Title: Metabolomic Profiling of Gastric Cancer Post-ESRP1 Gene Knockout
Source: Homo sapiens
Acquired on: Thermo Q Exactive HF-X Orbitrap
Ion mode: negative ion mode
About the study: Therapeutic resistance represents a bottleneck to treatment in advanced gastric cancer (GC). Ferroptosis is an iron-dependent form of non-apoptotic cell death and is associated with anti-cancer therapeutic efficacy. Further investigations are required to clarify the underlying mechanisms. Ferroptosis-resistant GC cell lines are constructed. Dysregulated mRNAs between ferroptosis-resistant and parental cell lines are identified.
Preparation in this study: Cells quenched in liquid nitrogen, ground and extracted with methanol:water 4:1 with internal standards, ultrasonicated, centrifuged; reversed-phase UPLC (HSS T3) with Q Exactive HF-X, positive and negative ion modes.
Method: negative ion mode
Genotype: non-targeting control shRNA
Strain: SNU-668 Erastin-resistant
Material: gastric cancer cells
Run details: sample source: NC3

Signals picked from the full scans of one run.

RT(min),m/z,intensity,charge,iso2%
7.37,292.7991,3.8e6,-,-
7.37,161.9019,3.7e6,-,-
7.37,376.7666,3.6e6,1,-
7.37,270.7589,3.4e6,-,-
7.37,331.7814,3.2e6,-,-
7.37,158.8459,3.1e6,-,-
7.37,354.8063,2.8e6,-,-
7.37,412.6569,2.8e6,-,-
7.37,204.8482,2.7e6,-,-
7.37,382.8007,1.9e6,-,-
7.37,390.7160,1.6e6,-,-
7.37,298.7443,1.6e6,-,-
7.37,474.6414,1.6e6,-,-
7.37,326.7908,1.5e6,-,-
7.37,214.8771,1.4e6,-,-
7.37,382.6843,1.4e6,-,-
7.37,353.7537,1.3e6,-,-
7.37,232.9101,1.2e6,-,-
7.37,356.7825,1.2e6,-,-
7.37,431.7384,1.2e6,-,-
7.37,80.1562,6.1e5,-,-
7.38,414.6540,3.7e6,1,90
7.38,398.6851,3.3e6,-,-
7.38,130.8613,3.0e6,-,-
7.38,418.6487,2.9e6,-,-
7.38,334.7549,2.7e6,-,-
7.38,420.6886,2.5e6,-,-
7.38,308.7572,2.3e6,-,-
7.38,400.6824,2.3e6,-,-
7.38,433.7154,2.2e6,-,-
7.38,417.6521,2.1e6,-,-
7.38,378.6899,2.1e6,-,-
7.38,226.7472,2.0e6,-,-
7.38,357.7793,1.9e6,-,-
7.38,438.7064,1.9e6,-,-
7.38,437.7098,1.9e6,-,-
7.38,157.8718,1.8e6,-,-
7.38,296.7935,1.7e6,-,-
7.38,353.7421,1.7e6,-,-
7.38,266.7643,1.6e6,-,-
7.38,337.7958,1.6e6,-,-
7.38,308.7731,1.5e6,-,-
7.38,453.6996,1.5e6,-,-
7.38,451.7020,1.4e6,-,-
7.38,140.8854,1.3e6,-,-
7.38,461.7304,1.3e6,-,-
7.38,242.8292,1.1e6,-,-
7.38,185.9228,9.6e5,-,-
7.38,125.9121,8.1e5,-,-
7.38,184.8676,7.7e5,-,-
7.39,425.6837,3.9e6,-,-
7.39,284.7675,3.8e6,-,-
7.39,130.9153,3.0e6,-,-
7.39,309.8008,2.9e6,-,-
7.39,96.9271,2.9e6,-,-
7.39,407.7176,2.5e6,-,-
7.39,327.7672,2.1e6,-,-
7.39,226.8726,2.1e6,-,-
7.39,409.7146,2.1e6,-,-
7.39,386.7217,2.0e6,-,-
7.39,494.6048,2.0e6,-,-
7.39,500.6392,2.0e6,-,-
7.39,315.7922,2.0e6,-,-
7.39,399.6856,1.8e6,-,-
7.39,430.6747,1.8e6,-,-
7.39,272.7563,1.7e6,-,-
7.39,402.7223,1.7e6,-,-
7.39,380.6873,1.7e6,-,-
7.39,286.7647,1.7e6,-,-
7.39,376.6927,1.6e6,-,-
7.39,136.8798,1.5e6,-,-
7.39,216.8742,1.4e6,-,-
7.39,490.6109,1.4e6,-,-
7.39,283.8449,1.4e6,-,-
7.39,476.6392,1.4e6,-,-
7.39,414.7486,1.4e6,-,-
7.39,130.8595,1.3e6,-,-
7.39,157.8694,1.1e6,-,-
7.39,333.7787,1.1e6,-,-
7.39,153.9728,1.1e6,-,-
7.39,425.7039,1.0e6,-,-
7.39,246.8731,1.0e6,-,-
7.39,394.6639,9.7e5,-,-
7.39,158.9045,8.8e5,-,-
7.39,344.7569,3.7e6,-,-
7.39,206.8454,3.5e6,-,-
7.39,394.6908,3.1e6,-,-
7.39,294.7962,2.6e6,-,-
7.39,208.8425,2.6e6,-,-
7.39,405.7204,2.5e6,-,-
7.39,337.8161,2.4e6,-,-
7.39,341.7900,2.4e6,-,-
7.39,130.9168,2.4e6,-,-
7.39,290.8021,2.3e6,-,-
7.39,502.6359,2.0e6,1,85
7.39,397.6887,2.0e6,-,-
7.39,416.7459,1.8e6,-,-
7.39,492.6080,1.8e6,-,-
7.39,430.7170,1.8e6,-,-
7.39,140.9480,1.7e6,-,-
7.39,352.7453,1.6e6,-,-
7.39,493.6087,1.4e6,-,-
7.39,498.6421,1.4e6,-,-
7.39,130.8824,1.3e6,-,-
7.39,439.7071,1.2e6,-,-
7.39,266.8548,1.1e6,-,-
7.39,510.6687,1.1e6,-,-
7.39,420.6460,1.0e6,-,-
7.39,253.7546,1.0e6,-,-
7.40,410.7114,2.1e6,-,-
7.40,472.6448,1.6e6,-,-
7.40,156.9075,1.3e6,-,-
7.40,418.7428,1.2e6,-,-
7.40,236.9058,1.2e6,-,-
7.41,440.7459,3.3e6,-,-
7.41,342.7862,3.0e6,-,-
7.41,157.9447,2.4e6,-,-
7.41,144.9117,2.4e6,-,-
7.41,365.8106,1.2e6,-,-
7.41,469.7618,1.1e6,-,-
7.41,324.8204,8.8e5,-,-
7.42,347.8246,2.9e6,-,-
7.42,558.7205,2.6e6,-,-
7.42,318.8287,2.5e6,-,-
7.42,352.8153,2.3e6,-,-
7.42,457.7677,2.2e6,-,-
7.42,451.7761,2.1e6,-,-
7.42,556.7235,2.0e6,-,-
7.42,441.7470,2.0e6,-,-
7.42,479.7910,1.7e6,-,-
7.42,319.8297,1.4e6,-,-
7.42,471.7591,1.3e6,-,-
7.42,140.9488,1.0e6,-,-
7.42,375.8398,8.4e5,-,-
7.43,296.9102,3.6e6,-,-
7.43,461.8049,3.3e6,-,-
7.43,114.9193,2.9e6,-,-
7.43,568.7500,2.6e6,-,-
7.43,298.9073,2.5e6,-,-
7.43,137.9440,2.2e6,-,-
7.43,362.8439,2.2e6,-,-
7.43,330.8547,2.2e6,-,-
7.43,570.7477,1.9e6,-,-
7.43,567.7534,1.9e6,-,-
7.43,564.7546,1.8e6,1,-
7.43,328.8576,1.7e6,-,-
7.43,467.7962,1.6e6,-,-
7.43,489.8198,1.4e6,-,-
7.43,530.7896,9.2e5,-,-
7.43,662.6726,8.9e5,-,-
7.43,491.8178,8.5e5,-,-
7.43,104.9588,3.6e6,-,-
7.43,580.7765,1.9e6,-,-
7.43,590.8059,1.9e6,1,-
7.43,106.9560,1.7e6,-,-
7.43,574.7838,1.7e6,-,-
7.43,575.7848,1.6e6,-,-
7.43,385.8687,1.3e6,-,-
7.43,92.9588,1.3e6,-,-
7.43,169.9337,1.1e6,-,-
7.43,499.8491,1.0e6,-,-
7.43,139.9412,1.0e6,-,-
7.43,670.7037,9.6e5,-,-
7.43,497.8513,9.4e5,-,-
7.43,680.7341,9.1e5,1,-
7.43,603.8009,8.7e5,-,-
7.43,507.8803,7.9e5,-,-
7.43,692.7611,7.9e5,-,-
7.43,613.8299,7.7e5,-,-
7.43,342.8808,7.5e5,-,-
7.43,150.9805,6.9e5,-,-
7.43,434.8682,6.6e5,-,-
7.43,329.8588,6.3e5,-,-
7.43,137.0031,6.1e5,-,-
7.44,163.0009,3.7e6,-,-
7.44,596.8391,3.7e6,1,61
7.44,283.9145,3.6e6,-,-
7.44,114.9876,3.5e6,-,-
7.44,587.8110,3.5e6,-,-
7.44,173.0298,3.4e6,-,-
7.44,306.9390,3.4e6,1,-
7.44,584.8125,3.0e6,-,-
7.44,462.8952,2.9e6,-,-
7.44,464.8925,2.8e6,1,-
7.44,454.8636,2.8e6,-,-
7.44,452.8664,2.7e6,-,-
7.44,589.8083,2.7e6,-,-
7.44,501.9202,2.5e6,-,-
7.44,393.9000,2.4e6,1,66
7.44,291.9461,2.2e6,-,-
7.44,585.8138,2.2e6,-,-
7.44,595.8420,2.0e6,-,-
7.44,251.9252,1.8e6,-,-
7.44,463.8961,1.8e6,-,-
7.44,594.8411,1.8e6,-,-
7.44,453.8673,1.8e6,-,-
7.44,455.8650,1.6e6,-,-
7.44,568.8442,1.3e6,-,-
7.44,155.9781,1.2e6,-,-
7.44,320.8883,1.2e6,-,-
7.44,132.9802,1.0e6,-,-
7.44,444.8973,9.7e5,-,-
7.44,528.7948,7.9e5,-,-
7.44,608.8672,7.1e5,-,-
7.44,509.8775,7.0e5,-,-
7.45,216.9367,3.0e6,-,-
7.45,112.9846,2.7e6,-,-
7.45,290.9498,2.4e6,-,-
7.45,228.9004,1.9e6,-,-
7.45,226.9656,1.8e6,-,-
7.45,338.8863,1.7e6,1,70
7.45,330.9172,1.7e6,-,-
7.45,472.9236,1.5e6,-,-
7.45,135.0059,1.5e6,-,-
7.45,218.9339,1.4e6,-,-
7.45,456.8617,1.4e6,1,-
7.45,340.9457,1.2e6,-,-
7.45,477.8258,1.1e6,-,-
7.45,102.9876,1.1e6,-,-
7.45,254.9755,1.0e6,-,-
7.45,322.8854,9.9e5,-,-
7.45,566.8463,8.4e5,-,-
7.45,540.8180,8.0e5,-,-
7.45,118.9297,7.7e5,-,-
7.45,348.9154,7.6e5,-,-
7.45,276.9535,6.9e5,-,-
7.45,436.8658,6.5e5,-,-
7.45,150.9119,5.5e5,-,-
7.45,532.7859,5.3e5,-,-
7.46,253.9222,1.2e6,-,-
7.46,254.8215,1.0e6,-,-
7.46,244.8011,1.0e6,-,-
7.46,145.0347,8.1e5,-,-
7.46,126.8800,6.6e5,-,-
7.46,445.8359,5.6e5,-,-
7.47,159.8443,3.9e6,-,-
7.47,193.8536,1.1e6,-,-
7.47,244.9377,9.3e5,-,-
7.47,242.9398,9.1e5,-,-
7.47,278.8193,8.4e5,-,-
7.47,571.7475,5.7e5,-,-
7.47,278.9072,5.3e5,-,-
7.47,268.7907,1.9e6,-,-
7.47,270.7874,1.9e6,-,-
7.47,314.8542,8.8e5,-,-
7.47,148.9833,7.9e5,-,-
7.47,353.8163,6.8e5,-,-
7.47,388.8133,6.0e5,-,-
7.47,490.8211,5.4e5,-,-
7.48,444.7403,3.1e6,-,-
7.48,165.8363,2.6e6,-,-
7.48,338.7917,2.2e6,-,-
7.48,189.8612,1.7e6,-,-
7.48,191.8575,1.6e6,-,-
7.48,312.8569,1.4e6,-,-
7.48,266.7939,1.3e6,-,-
7.48,176.8252,1.3e6,-,-
7.48,447.7386,8.8e5,-,-
7.48,276.8225,5.8e5,-,-
7.48,124.8935,4.9e5,-,-
7.49,174.8281,2.7e6,-,-
7.49,302.8278,2.1e6,1,-
7.49,340.7889,1.7e6,-,-
7.49,313.7952,1.7e6,-,-
7.49,328.7632,1.3e6,-,-
7.49,310.8596,1.1e6,-,-
7.49,342.7862,1.1e6,-,-
7.49,258.7617,1.0e6,-,-
7.49,396.7508,8.1e5,-,-
7.49,308.7732,8.0e5,-,-
7.49,441.7467,8.0e5,-,-
7.49,272.7842,7.3e5,-,-
7.49,374.8269,7.2e5,-,-
7.49,318.8019,6.7e5,-,-
7.49,222.8818,6.5e5,-,-
7.49,400.7448,5.6e5,-,-
7.49,328.8306,5.4e5,-,-
7.49,432.7142,5.2e5,-,-
7.49,468.7494,4.8e5,-,-
7.49,471.7596,4.5e5,-,-
7.49,204.8483,3.7e5,-,-
7.50,304.7625,2.9e6,1,36
7.50,308.8000,2.7e6,-,-
7.50,314.7914,2.2e6,1,-
7.50,262.8603,2.0e6,-,-
7.50,298.7712,1.8e6,-,-
7.50,301.7691,1.8e6,-,-
7.50,303.7662,1.8e6,-,-
7.50,330.7603,1.6e6,-,-
7.50,229.8064,1.0e6,-,-
7.50,206.7884,1.0e6,-,-
7.50,332.7574,9.7e5,-,-
7.50,268.8786,9.6e5,-,-
7.50,339.7928,8.9e5,-,-
7.50,299.7720,8.8e5,-,-
7.50,398.7475,8.8e5,-,-
7.50,286.8813,8.7e5,-,-
7.50,386.7219,7.5e5,-,-
7.50,296.7935,7.4e5,-,-
7.50,157.9433,6.9e5,-,-
7.50,354.7694,6.9e5,-,-
7.50,408.7141,5.9e5,-,-
7.50,404.6929,5.9e5,-,-
7.50,362.8012,5.8e5,-,-
7.50,396.6876,5.8e5,-,-
7.50,458.7211,5.5e5,-,-
7.50,404.7200,4.8e5,-,-
7.50,221.0814,4.5e5,-,-
7.50,132.9135,3.4e5,-,-
7.51,319.7351,1.7e6,-,-
7.51,337.8162,1.0e6,-,-
7.51,300.7416,9.2e5,-,-
7.51,406.7170,8.4e5,-,-
7.51,347.7503,7.9e5,-,-
7.51,424.6834,7.9e5,-,-
7.51,206.8454,7.5e5,-,-
7.51,341.7899,7.4e5,-,-
7.51,326.7661,7.2e5,-,-
7.51,380.6873,7.0e5,-,-
7.51,390.7162,6.1e5,-,-
7.51,166.9235,5.5e5,-,-
7.51,339.8132,5.1e5,-,-
7.51,157.9140,5.1e5,-,-
7.51,434.7114,4.8e5,-,-
7.51,356.7666,4.8e5,-,-
7.51,283.7711,4.8e5,-,-
7.51,335.8188,4.4e5,-,-
7.51,316.7371,2.2e6,-,-
7.51,292.7992,2.1e6,-,-
7.51,208.9049,2.1e6,-,-
7.51,230.8030,1.8e6,-,-
7.51,294.7961,1.5e6,-,-
7.51,158.9746,1.5e6,-,-
7.51,260.8469,1.1e6,-,-
7.51,378.6898,9.2e5,-,-
7.51,258.8498,8.9e5,-,-
7.51,260.7583,8.4e5,-,-
7.51,293.8001,8.2e5,-,-
7.51,325.7264,6.4e5,-,-
7.51,302.7387,6.1e5,-,-
7.51,366.7952,5.0e5,-,-
7.51,254.8389,4.9e5,-,-
7.51,159.9110,4.0e5,-,-
7.51,181.9166,3.5e5,-,-
7.52,322.7284,3.7e6,1,37
7.52,185.9272,2.2e6,-,-
7.52,154.8976,2.2e6,-,-
7.52,253.8278,1.4e6,-,-
7.52,250.8180,1.4e6,-,-
7.52,284.7674,1.3e6,1,-
7.52,290.8020,1.1e6,-,-
7.52,364.7980,1.1e6,-,-
7.52,265.8541,9.9e5,-,-
7.52,345.7530,8.7e5,-,-
7.52,288.8785,8.0e5,-,-
7.52,327.7872,6.4e5,-,-
7.52,376.6928,6.3e5,-,-
7.52,210.9021,6.2e5,-,-
7.52,329.7845,6.0e5,-,-
7.52,382.6844,4.5e5,-,-
7.52,208.7858,4.4e5,-,-
7.53,206.9078,2.8e6,-,-
7.53,321.7322,2.4e6,-,-
7.53,249.8335,1.5e6,-,-
7.53,248.8210,9.9e5,-,-
7.53,160.8802,9.8e5,-,-
7.53,317.7380,9.2e5,-,-
7.53,162.8781,8.1e5,-,-
7.53,138.9513,7.9e5,-,-
7.53,204.7909,7.8e5,-,-
7.53,130.9170,6.9e5,-,-
7.53,310.7704,5.9e5,-,-
7.53,128.9191,5.3e5,-,-
7.53,329.7644,5.3e5,-,-
7.53,422.6857,5.3e5,-,-
7.53,157.9450,4.9e5,-,-
7.54,186.9239,2.6e6,-,-
7.54,282.7703,1.8e6,-,-
7.54,298.7444,8.7e5,-,-
7.54,136.8619,6.8e5,-,-
7.54,280.7731,6.7e5,-,-
7.54,196.8789,6.4e5,-,-
7.54,372.8297,5.5e5,-,-
7.54,157.9147,5.2e5,-,-
7.54,336.7094,4.7e5,-,-
7.54,262.8440,4.6e5,-,-
7.54,188.8471,4.2e5,-,-
7.54,112.8950,4.2e5,-,-
7.55,251.8307,2.1e6,-,-
7.55,160.8029,1.2e6,-,-
7.55,162.7996,1.1e6,-,-
7.55,155.8746,7.3e5,-,-
7.55,198.8760,7.2e5,-,-
7.55,157.8706,4.9e5,-,-
7.55,254.8900,4.1e5,-,-
7.55,296.7470,3.9e5,-,-
7.55,144.8687,1.6e6,-,-
7.55,252.8151,9.1e5,-,-
7.55,326.7229,5.3e5,-,-
7.55,295.7969,4.6e5,-,-
